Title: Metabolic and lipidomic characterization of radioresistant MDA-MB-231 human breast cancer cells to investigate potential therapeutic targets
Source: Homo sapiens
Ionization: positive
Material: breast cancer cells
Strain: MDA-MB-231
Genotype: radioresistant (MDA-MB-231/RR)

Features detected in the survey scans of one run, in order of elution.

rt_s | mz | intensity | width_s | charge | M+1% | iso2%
54 | 686.1 | 2.2e4 | 1 | - | - | -
54 | 823.0 | 2.1e4 | 5 | - | - | -
54 | 628.0 | 2.1e4 | 5 | - | - | -
54 | 596.8 | 2.0e4 | 2 | - | - | -
54 | 834.3 | 2.4e4 | 2 | - | - | -
54 | 798.5 | 2.3e4 | 1 | - | - | -
54 | 835.2 | 2.3e4 | 5 | - | - | -
54 | 533.1 | 2.2e4 | 8 | - | - | -
54 | 595.9 | 3.4e4 | 5 | - | - | -
54 | 746.5 | 3.4e4 | 5 | - | - | -
54 | 832.8 | 3.2e4 | 3 | - | - | -
54 | 1008.9 | 2.9e4 | 3 | - | - | -
54 | 776.2 | 2.6e4 | 13 | 1 | 79 | -
54 | 783.7 | 2.5e4 | 8 | - | - | -
54 | 686.0 | 2.1e4 | 5 | 1 | 70 | -
54 | 683.9 | 2.0e4 | 1 | - | - | -
54 | 508.6 | 3.0e4 | 4 | - | - | -
54 | 1168.0 | 2.3e4 | 4 | 1 | 76 | -
54 | 778.2 | 2.0e4 | 3 | - | - | -
54 | 758.9 | 4.3e4 | 2 | - | - | -
54 | 607.0 | 2.7e4 | 6 | - | - | -
54 | 585.4 | 2.5e4 | 2 | - | - | -
54 | 795.5 | 2.3e4 | 14 | - | - | -
54 | 824.9 | 2.2e4 | 20 | - | - | -
54 | 1040.2 | 2.1e4 | 1 | - | - | -
54 | 944.4 | 2.0e4 | 1 | - | - | -
54 | 834.0 | 3.3e4 | 2 | - | - | -
54 | 576.4 | 3.3e4 | 2 | - | - | -
54 | 612.4 | 2.9e4 | 2 | - | - | -
54 | 624.4 | 2.5e4 | 4 | - | - | -
54 | 791.3 | 2.2e4 | 6 | - | - | -
54 | 485.0 | 2.1e4 | 9 | - | - | -
54 | 585.1 | 3.6e4 | 9 | - | - | -
54 | 774.4 | 3.1e4 | 12 | - | - | -
54 | 985.3 | 2.7e4 | 3 | - | - | -
54 | 627.0 | 2.6e4 | 9 | - | - | -
54 | 747.3 | 2.6e4 | 2 | - | - | -
54 | 806.2 | 2.5e4 | 8 | - | - | -
54 | 685.1 | 2.3e4 | 10 | - | - | -
54 | 1170.1 | 2.3e4 | 2 | - | - | -
54 | 823.4 | 2.2e4 | 3 | - | - | -
54 | 750.4 | 2.2e4 | 3 | 1 | 56 | -
54 | 598.8 | 2.1e4 | 8 | - | - | -
54 | 1168.4 | 2.0e4 | 7 | - | - | -
55 | 609.5 | 3.5e4 | 4 | - | - | -
55 | 746.5 | 3.2e4 | 5 | - | - | -
55 | 522.9 | 2.9e4 | 5 | - | - | -
55 | 826.0 | 2.6e4 | 11 | - | - | -
55 | 579.5 | 2.5e4 | 3 | - | - | -
55 | 615.0 | 2.5e4 | 8 | - | - | -
55 | 628.9 | 2.2e4 | 4 | - | - | -
55 | 480.7 | 2.1e4 | 4 | - | - | -
55 | 896.5 | 2.9e4 | 10 | - | - | -
55 | 782.5 | 2.7e4 | 6 | - | - | -
55 | 532.6 | 2.2e4 | 3 | - | - | -
55 | 780.6 | 2.1e4 | 2 | - | - | -
55 | 828.0 | 2.0e4 | 4 | 1 | 77 | -
55 | 611.5 | 3.6e4 | 3 | - | - | -
55 | 784.4 | 3.3e4 | 2 | - | - | -
55 | 790.5 | 2.6e4 | 3 | - | - | -
55 | 718.4 | 2.6e4 | 5 | - | - | -
55 | 613.0 | 3.0e4 | 6 | - | - | -
55 | 641.3 | 2.7e4 | 18 | - | - | -
55 | 769.4 | 2.2e4 | 3 | - | - | -
55 | 656.9 | 2.0e4 | 2 | - | - | -
55 | 1070.3 | 2.0e4 | 2 | - | - | -
55 | 758.5 | 3.9e4 | 10 | - | - | -
55 | 833.1 | 3.4e4 | 7 | - | - | -
55 | 612.1 | 3.4e4 | 7 | - | - | -
55 | 810.5 | 2.7e4 | 10 | - | - | -
55 | 812.5 | 2.7e4 | 9 | - | - | -
55 | 797.5 | 2.2e4 | 6 | - | - | -
55 | 639.2 | 2.2e4 | 13 | - | - | -
55 | 624.9 | 3.8e4 | 5 | - | - | -
55 | 624.2 | 2.4e4 | 11 | - | - | -
55 | 821.6 | 2.1e4 | 2 | - | - | -
55 | 686.1 | 2.0e4 | 2 | - | - | -
55 | 563.5 | 3.9e4 | 2 | - | - | -
55 | 762.2 | 3.3e4 | 3 | - | - | -
55 | 773.1 | 2.8e4 | 6 | - | - | -
55 | 704.6 | 2.5e4 | 3 | - | - | -
55 | 1032.9 | 2.2e4 | 5 | 1 | 67 | -
55 | 677.2 | 2.1e4 | 8 | - | - | -
55 | 1038.6 | 2.0e4 | 2 | 1 | 82 | -
55 | 760.0 | 4.3e4 | 1 | - | - | -
55 | 591.2 | 2.5e4 | 8 | - | - | -
55 | 1037.1 | 2.4e4 | 2 | - | - | -
55 | 581.0 | 2.0e4 | 2 | - | - | -
56 | 1009.5 | 4.1e4 | 2 | - | - | -
56 | 758.0 | 3.4e4 | 6 | - | - | -
56 | 623.0 | 2.7e4 | 9 | - | - | -
56 | 640.7 | 2.6e4 | 27 | - | - | -
56 | 613.6 | 2.5e4 | 2 | - | - | -
56 | 826.4 | 2.3e4 | 7 | - | - | -
56 | 1034.3 | 2.2e4 | 7 | - | - | -
56 | 576.5 | 3.7e4 | 15 | - | - | -
56 | 594.2 | 3.4e4 | 2 | - | - | -
56 | 790.2 | 3.1e4 | 7 | 1 | 69 | -
56 | 1036.8 | 2.6e4 | 6 | - | - | -
56 | 799.1 | 2.5e4 | 7 | - | - | -
